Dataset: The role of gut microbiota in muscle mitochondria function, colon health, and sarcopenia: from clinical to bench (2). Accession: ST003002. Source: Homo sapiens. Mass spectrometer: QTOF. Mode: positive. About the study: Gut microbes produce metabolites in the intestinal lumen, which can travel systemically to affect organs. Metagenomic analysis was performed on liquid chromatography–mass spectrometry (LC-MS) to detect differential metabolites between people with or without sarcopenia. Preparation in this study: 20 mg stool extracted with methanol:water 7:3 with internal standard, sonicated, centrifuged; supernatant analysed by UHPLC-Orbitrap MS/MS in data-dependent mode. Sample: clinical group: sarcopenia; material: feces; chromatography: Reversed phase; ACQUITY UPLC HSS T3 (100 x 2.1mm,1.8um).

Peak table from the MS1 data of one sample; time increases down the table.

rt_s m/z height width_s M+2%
234 259.2 7.0e2 10 -
234 113.1 6.5e2 54 -
234 86.1 4.7e2 18 -
234 214.1 3.8e2 5 -
235 197.1 9.7e2 25 -
235 696.4 8.0e2 2 -
235 283.1 4.3e2 10 -
235 89.1 3.9e2 6 -
235 385.1 3.5e2 9 -
235 81.1 8.1e2 27 -
235 297.2 7.9e2 5 -
235 209.1 7.4e2 20 -
235 259.2 7.4e2 5 -
235 199.1 5.8e2 13 -
235 67.1 4.5e2 27 -
235 85.1 4.2e2 4 -
235 260.0 3.3e2 19 -
236 211.0 9.6e2 5 -
236 179.1 7.3e2 47 -
236 79.1 5.6e2 46 -
236 127.1 5.2e2 20 -
236 93.1 5.0e2 50 -
236 287.0 4.9e2 3 -
236 430.3 4.9e2 2 -
236 194.1 4.7e2 5 -
236 141.1 4.2e2 12 -
236 299.1 4.1e2 16 -
236 353.1 4.0e2 4 -
236 215.1 3.4e2 21 -
236 139.1 3.1e2 8 -
236 407.2 2.9e2 2 -
236 295.2 1.1e3 4 -
236 279.1 9.8e2 34 -
236 246.0 7.4e2 3 -
236 251.1 6.8e2 8 -
236 265.1 5.5e2 11 -
236 151.1 5.2e2 12 -
236 216.1 5.1e2 2 -
236 210.1 5.1e2 12 -
236 183.1 5.0e2 36 -
236 255.1 4.9e2 34 -
236 212.1 4.7e2 12 -
236 371.1 4.5e2 2 -
236 335.1 4.0e2 13 -
236 111.0 4.0e2 31 -
236 357.2 3.9e2 3 -
236 71.0 3.4e2 4 -
236 83.1 3.3e2 3 -
236 319.2 3.0e2 2 -
236 277.1 2.8e2 4 -
237 197.1 1.2e3 7 -
237 281.1 1.1e3 17 -
237 265.0 1.0e3 3 -
237 126.1 1.0e3 4 -
237 223.1 1.0e3 5 -
237 167.1 9.8e2 9 -
237 293.1 8.7e2 29 -
237 253.1 8.4e2 10 -
237 363.1 7.3e2 5 -
237 305.2 6.1e2 4 -
237 265.1 5.3e2 9 -
237 193.1 4.6e2 29 -
237 200.1 4.2e2 4 -
237 249.1 3.7e2 8 -
237 240.1 3.7e2 3 -
237 313.1 3.7e2 5 -
237 116.1 3.6e2 6 -
237 271.2 3.5e2 13 -
237 230.1 3.5e2 8 -
237 55.1 3.4e2 4 -
237 180.1 1.1e3 2 -
237 297.1 7.5e2 5 -
237 283.2 6.0e2 9 -
237 311.1 5.5e2 11 -
237 292.2 4.6e2 2 -
237 85.1 4.1e2 2 -
237 363.1 3.5e2 9 -
237 207.1 2.8e2 4 -
238 205.1 4.3e2 23 -
238 358.2 3.4e2 3 -
238 125.1 7.3e2 10 -
238 113.1 4.7e2 9 -
238 100.1 3.8e2 33 -
238 257.1 3.3e2 8 -
239 502.2 6.1e2 3 -
239 72.9 4.5e2 30 -
239 108.0 3.4e2 5 -
240 524.2 1.1e3 3 -
240 502.2 1.0e3 7 -
240 740.5 6.2e2 2 -
240 238.1 4.5e2 2 -
240 323.2 4.3e2 34 -
240 53.0 2.6e2 7 -
240 182.1 1.2e3 3 -
240 164.1 9.8e2 5 -
241 202.1 1.2e3 4 -
241 198.1 7.9e2 2 -
241 158.0 5.0e2 6 -
241 278.0 4.5e2 3 -
241 196.1 4.2e2 6 -
241 175.0 3.6e2 5 -
241 329.1 3.4e2 2 -
241 71.0 3.3e2 5 -
241 310.2 5.8e2 3 -
241 270.2 5.5e2 2 -
241 309.2 4.8e2 6 -
241 226.1 4.7e2 3 -
241 355.2 4.6e2 9 -
241 200.1 4.3e2 2 -
241 141.1 3.7e2 8 -
241 214.2 3.4e2 3 -
241 173.0 3.2e2 5 -
241 319.2 2.9e2 2 -
241 169.1 2.9e2 3 -
242 394.2 9.0e2 3 -
242 199.1 6.2e2 20 -
242 321.2 5.3e2 10 -
242 213.1 3.4e2 12 -
242 273.2 9.7e2 6 -
242 255.2 7.0e2 16 -
242 288.2 6.0e2 4 -
242 296.2 5.6e2 4 -
243 195.1 4.6e2 10 -
243 347.2 8.7e2 3 -
243 155.1 2.8e2 4 -
244 91.1 5.6e2 12 -
244 285.1 3.1e2 4 -
244 250.0 3.0e2 2 -
244 343.2 2.9e2 2 -
245 291.1 1.2e3 4 -
245 176.1 1.1e3 4 -
245 333.1 8.8e2 3 -
245 244.0 7.7e2 3 -
245 307.1 7.4e2 3 -
245 263.1 6.2e2 5 -
245 206.1 5.9e2 2 -
245 118.1 5.7e2 3 -
245 292.1 5.4e2 3 -
245 208.1 5.2e2 4 -
245 367.1 4.3e2 2 -
245 361.2 4.3e2 6 -
245 275.1 9.3e2 4 -
245 134.1 5.0e2 5 -
245 77.0 4.5e2 12 -
246 359.2 1.3e3 6 -
246 162.1 7.4e2 10 -
246 337.2 1.3e3 6 -
246 295.1 7.1e2 2 -
246 195.1 4.6e2 9 -
247 227.1 6.6e2 12 -
247 213.1 3.6e2 3 -
247 109.1 8.9e2 4 -
247 246.1 5.3e2 2 -
247 141.0 5.2e2 3 -
247 607.3 3.0e2 4 -
248 286.1 5.2e2 2 -
248 321.2 4.0e2 9 -
248 409.1 6.0e2 4 -
248 163.1 5.9e2 33 -
248 314.2 3.4e2 5 -
248 71.0 3.1e2 9 -
248 353.2 3.0e2 4 -
249 295.2 1.1e3 6 -
249 167.1 8.8e2 13 -
249 285.1 7.2e2 4 -
249 94.0 4.2e2 24 -
249 283.2 3.8e2 10 -
249 139.1 3.6e2 11 -
249 237.1 8.5e2 23 -
249 255.2 8.0e2 13 -
249 130.2 4.0e2 22 -
249 153.1 3.4e2 18 -
249 258.2 2.9e2 6 -
250 299.2 3.2e2 4 -
250 195.1 5.1e2 6 -
250 213.1 4.7e2 4 -
250 313.2 3.3e2 2 -
251 237.1 7.3e2 30 -
251 103.0 4.2e2 25 -
251 85.1 4.2e2 3 -
251 99.0 9.1e2 25 -
251 223.1 9.0e2 6 -
251 609.3 5.9e2 12 -
251 173.0 2.6e2 4 -
252 396.2 1.1e3 4 -
252 281.2 1.1e3 11 -
252 123.1 4.9e2 60 -
252 180.1 4.7e2 4 -
252 332.2 4.4e2 10 -
252 386.2 4.4e2 2 -
252 197.2 4.2e2 17 -
252 207.1 3.0e2 2 -
252 158.0 2.7e2 9 -
252 239.1 8.8e2 15 -
252 279.2 6.6e2 39 -
252 140.1 5.6e2 4 -
252 187.1 5.6e2 27 -
252 271.2 3.8e2 5 -
252 137.0 3.0e2 5 -
252 100.1 3.0e2 7 -
252 155.1 2.6e2 4 -
253 111.1 3.8e2 9 -
253 311.1 5.9e2 16 -
254 81.1 7.0e2 4 -
254 265.1 5.1e2 13 -
254 213.1 4.3e2 10 -
254 219.1 3.9e2 17 -
254 125.1 2.9e2 3 -
254 309.2 6.3e2 4 -
254 455.4 4.0e2 2 -
255 253.1 1.0e3 16 -
255 241.1 5.7e2 10 -
255 353.2 3.2e2 17 -
255 381.1 3.1e2 4 -
255 269.2 2.5e2 5 -
255 107.1 2.4e2 4 -
255 184.1 8.1e2 3 -
255 293.2 4.9e2 2 -
255 323.2 4.4e2 4 -
255 166.1 3.5e2 3 -
255 229.1 3.2e2 10 -
256 331.2 7.1e2 4 -
256 195.1 6.0e2 7 -
256 635.3 4.1e2 2 -
256 151.1 3.4e2 11 -
256 141.1 3.4e2 6 -
256 72.0 2.8e2 4 -
256 126.1 2.5e2 4 -
256 141.0 9.6e2 3 -
256 299.0 7.5e2 3 -
256 182.0 5.9e2 3 -
256 160.0 3.5e2 27 -
257 339.2 7.9e2 10 -
257 309.2 7.7e2 3 -
257 355.1 5.5e2 6 -
257 595.3 4.6e2 16 -
257 266.1 4.1e2 2 -
257 159.0 8.1e2 12 -
257 108.0 4.1e2 14 -
258 210.1 4.9e2 11 -
258 448.3 4.3e2 8 -
258 430.3 4.0e2 3 -
258 383.2 3.9e2 2 -
258 265.1 3.3e2 4 -
259 336.2 4.7e2 2 -
259 414.3 5.6e2 4 -
260 405.2 4.2e2 5 -
260 321.2 4.1e2 28 -
261 83.1 7.2e2 8 -
261 323.2 3.9e2 10 -
261 268.1 2.7e2 2 -
261 474.4 6.8e2 2 -
261 101.1 6.6e2 8 -
261 343.1 5.8e2 7 -
261 268.1 5.1e2 2 -
262 201.1 8.6e2 7 -
262 492.4 7.6e2 2 -
262 264.1 6.9e2 7 -
262 245.1 6.2e2 6 -
262 57.1 6.1e2 7 -
262 55.1 5.6e2 9 -
262 284.2 5.3e2 3 -
262 184.1 5.1e2 2 -
262 145.0 3.5e2 6 -
262 331.2 6.7e2 2 -
262 446.3 3.6e2 2 -
262 95.1 3.6e2 7 -
263 353.2 9.8e2 4 -
263 262.1 3.7e2 5 -
263 307.2 2.9e2 6 -
263 359.2 6.7e2 3 -
264 581.4 3.3e2 13 -
264 237.1 5.5e2 5 -
265 430.3 9.3e2 3 -
265 297.2 5.3e2 15 -
265 225.1 3.5e2 3 -
265 303.0 5.3e2 2 -
265 269.1 4.5e2 3 -
265 267.2 3.6e2 4 -
265 367.2 2.7e2 5 -
266 211.1 8.0e2 28 -
266 283.0 5.8e2 9 -
266 609.3 5.1e2 4 -
266 272.2 3.6e2 4 -
266 193.1 3.1e2 2 -
266 375.2 4.9e2 6 -
266 241.1 3.6e2 10 -
266 263.1 2.9e2 4 -
266 209.1 2.4e2 2 -
267 377.1 8.6e2 3 -
267 210.1 8.5e2 8 -
267 383.2 3.1e2 3 -
267 167.1 2.5e2 4 -
267 136.1 9.1e2 3 -
267 335.2 7.8e2 3 -
267 196.1 4.5e2 5 -
268 492.4 6.9e2 3 -
268 455.3 4.4e2 2 -
268 108.0 3.9e2 15 -
269 282.2 1.1e3 3 -
269 275.1 1.3e3 4 -
269 495.3 8.2e2 2 -
269 315.1 6.9e2 3 -
269 134.1 4.9e2 2 -
269 147.1 3.6e2 2 -
269 363.3 2.9e2 2 -
270 304.1 1.3e3 4 -
270 159.0 8.9e2 7 -
270 472.3 6.9e2 2 -
270 135.1 6.7e2 3 -
270 258.1 4.3e2 2 -
270 133.1 3.8e2 3 -
270 282.1 1.2e3 3 -
270 164.1 4.5e2 6 -
272 136.1 5.7e2 2 -
272 314.2 5.0e2 6 -
272 339.2 1.2e3 4 -
272 162.1 1.0e3 6 -
272 377.1 6.3e2 2 -
272 95.1 3.7e2 9 -
273 367.2 5.0e2 9 -
273 225.1 3.0e2 3 -
273 241.1 4.2e2 4 -
273 332.2 4.0e2 24 -
273 219.1 3.3e2 3 -
274 95.1 4.9e2 9 -
274 307.2 3.7e2 10 -
274 141.1 2.9e2 3 -
274 418.2 1.0e3 4 -
274 207.1 8.6e2 2 -
274 309.2 7.9e2 10 -
274 211.1 6.1e2 10 -
274 81.1 4.2e2 4 -
274 197.1 4.1e2 9 -
274 609.3 3.9e2 8 -
274 263.1 3.6e2 5 -
275 195.1 6.7e2 18 -
275 181.1 6.5e2 7 -
275 351.2 6.4e2 4 -
275 277.1 4.5e2 33 -
275 113.1 3.8e2 10 -
275 311.1 3.7e2 5 -
275 123.1 3.3e2 9 -
275 281.2 4.2e2 17 -
275 349.2 4.0e2 13 -
276 333.0 5.4e2 4 -
276 265.1 3.2e2 10 -
276 269.1 2.5e2 6 -
276 196.1 1.1e3 5 -
276 286.1 7.3e2 6 -
276 131.0 6.1e2 3 -
276 108.0 3.9e2 6 -
276 579.3 2.7e2 5 -
277 310.1 9.4e2 3 -
277 485.1 9.4e2 2 -
277 316.1 9.4e2 3 -
277 409.0 9.0e2 3 -
277 184.1 8.6e2 6 -
277 226.1 7.6e2 4 -
277 168.1 7.2e2 4 -
277 233.0 6.3e2 3 -
277 180.1 5.4e2 5 -
277 381.2 5.4e2 3 -
277 200.1 4.8e2 2 -
277 257.1 4.2e2 2 -
277 337.2 3.5e2 5 -
277 373.2 3.5e2 5 -
277 491.1 3.4e2 2 -
277 343.2 3.4e2 2 -
277 338.1 3.3e2 2 -
277 257.0 1.1e3 5 -
277 303.2 9.9e2 3 -
277 151.1 9.3e2 5 -
277 213.1 7.0e2 9 -
277 224.2 6.1e2 5 -
277 133.1 5.1e2 3 -
277 166.1 4.6e2 2 -
277 197.1 4.1e2 8 -
277 91.1 3.6e2 6 -
278 245.1 5.4e2 4 -
278 194.1 3.8e2 4 -
278 365.2 3.1e2 8 -
278 241.1 3.3e2 4 -
278 269.2 2.8e2 7 -
278 311.1 2.8e2 3 -
279 107.1 1.1e3 5 -
279 212.1 9.2e2 9 -
279 369.2 7.7e2 3 -
279 235.1 5.8e2 11 -
279 267.2 5.1e2 8 -
279 94.0 4.2e2 12 -
279 255.2 4.2e2 4 -
279 349.2 4.0e2 4 -
279 307.2 3.5e2 7 -
279 179.1 2.8e2 2 -
279 126.1 5.6e2 3 -
279 87.0 4.2e2 18 -
279 81.1 4.0e2 2 -
279 363.2 3.5e2 4 -
280 130.1 1.3e3 2 -
